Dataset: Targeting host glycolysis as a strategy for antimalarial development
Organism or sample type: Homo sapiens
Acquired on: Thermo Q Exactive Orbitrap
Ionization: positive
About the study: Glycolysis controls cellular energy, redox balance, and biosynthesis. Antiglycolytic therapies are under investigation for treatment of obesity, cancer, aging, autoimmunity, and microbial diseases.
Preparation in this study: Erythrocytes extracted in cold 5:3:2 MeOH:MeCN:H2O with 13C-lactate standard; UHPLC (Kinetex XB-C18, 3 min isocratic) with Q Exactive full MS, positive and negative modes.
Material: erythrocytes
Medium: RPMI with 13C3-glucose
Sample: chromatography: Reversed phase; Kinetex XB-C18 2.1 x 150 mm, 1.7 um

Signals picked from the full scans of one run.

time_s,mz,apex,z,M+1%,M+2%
73,779.701,9.8e6,-,-,-
73,779.427,9.4e6,-,-,-
73,779.518,9.2e6,-,-,-
73,166.086,7.9e6,1,11,-
73,779.609,7.9e6,-,-,-
73,857.570,7.6e6,-,-,-
73,779.883,6.6e6,-,-,-
73,779.792,5.6e6,-,-,-
73,714.475,4.4e6,3,201,-
73,714.976,4.2e6,-,-,-
73,857.770,2.9e6,-,-,-
73,857.069,2.6e6,-,-,-
73,300.278,2.0e6,2,49,-
73,857.870,1.7e6,-,-,-
73,411.386,1.7e6,-,-,-
73,391.564,1.5e6,-,-,-
73,142.030,1.3e6,-,-,-
73,79.040,1.1e6,-,-,-
73,857.970,1.1e6,-,-,-
73,513.730,1.1e6,-,-,-
73,411.185,9.4e5,-,-,-
73,660.056,9.1e5,-,-,-
73,379.348,8.4e5,-,-,-
73,780.154,8.4e5,-,-,-
73,391.364,8.2e5,-,-,-
73,319.706,7.6e5,-,-,-
73,713.473,7.2e5,-,-,-
73,614.357,7.0e5,-,-,-
74,659.670,1.4e6,-,-,-
74,439.815,1.2e6,-,-,-
74,79.005,9.8e5,-,-,-
74,713.555,3.7e5,-,-,-
75,439.413,5.9e6,-,-,-
75,120.048,3.0e6,-,-,-
75,225.010,9.5e5,-,-,-
75,261.110,6.5e5,-,-,-
75,774.495,6.3e5,-,-,-
75,440.015,4.8e5,-,-,-
75,157.035,2.1e8,1,5,9
75,414.215,1.8e7,1,23,-
